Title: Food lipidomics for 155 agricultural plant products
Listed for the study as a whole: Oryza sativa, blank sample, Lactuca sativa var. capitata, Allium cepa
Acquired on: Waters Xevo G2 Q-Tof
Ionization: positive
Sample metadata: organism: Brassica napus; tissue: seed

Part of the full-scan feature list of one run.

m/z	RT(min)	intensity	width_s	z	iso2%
971.7775	6.66	4.4e2	4	-	-
1004.8227	6.67	1.7e3	4	-	-
709.6441	6.67	9.2e2	7	-	-
1033.8725	6.67	7.1e2	3	-	-
717.5643	6.67	6.0e2	6	-	-
927.7658	6.67	5.3e2	7	-	-
930.7610	6.67	5.0e2	12	-	-
944.7978	6.67	4.1e2	9	-	-
953.8024	6.67	3.9e2	9	-	-
738.6386	6.67	3.8e2	4	-	-
1056.8727	6.67	3.6e2	4	-	-
293.1715	6.67	3.4e2	6	-	-
899.7568	6.67	3.4e2	6	-	-
149.0206	6.68	1.9e3	4	-	-
980.8396	6.68	7.8e2	6	-	-
195.1251	6.68	6.9e2	4	-	-
851.7162	6.68	6.5e2	9	-	-
811.6990	6.68	4.5e2	8	-	-
683.6123	6.69	1.7e3	11	1	-
722.6624	6.69	9.2e2	3	-	-
207.1605	6.69	6.5e2	4	-	-
1048.8670	6.69	6.4e2	11	-	-
908.7526	6.69	6.2e2	2	-	-
764.6855	6.69	5.6e2	4	-	-
1018.8186	6.69	5.6e2	4	-	-
949.7515	6.69	4.8e2	6	-	-
447.3497	6.69	4.3e2	9	-	-
679.6045	6.69	3.6e2	9	-	-
420.3192	6.70	1.6e3	5	-	-
917.7164	6.70	9.8e2	6	-	-
810.7143	6.70	8.7e2	6	-	-
1023.8239	6.70	8.2e2	8	-	-
938.7626	6.70	7.5e2	6	-	-
1065.8546	6.70	7.0e2	4	-	-
963.7807	6.70	6.7e2	6	-	-
103.1160	6.70	6.3e2	4	-	-
694.5115	6.70	5.9e2	2	-	-
1028.8483	6.70	4.7e2	12	-	-
418.2394	6.70	4.4e2	5	-	-
904.7677	6.70	3.8e2	6	-	-
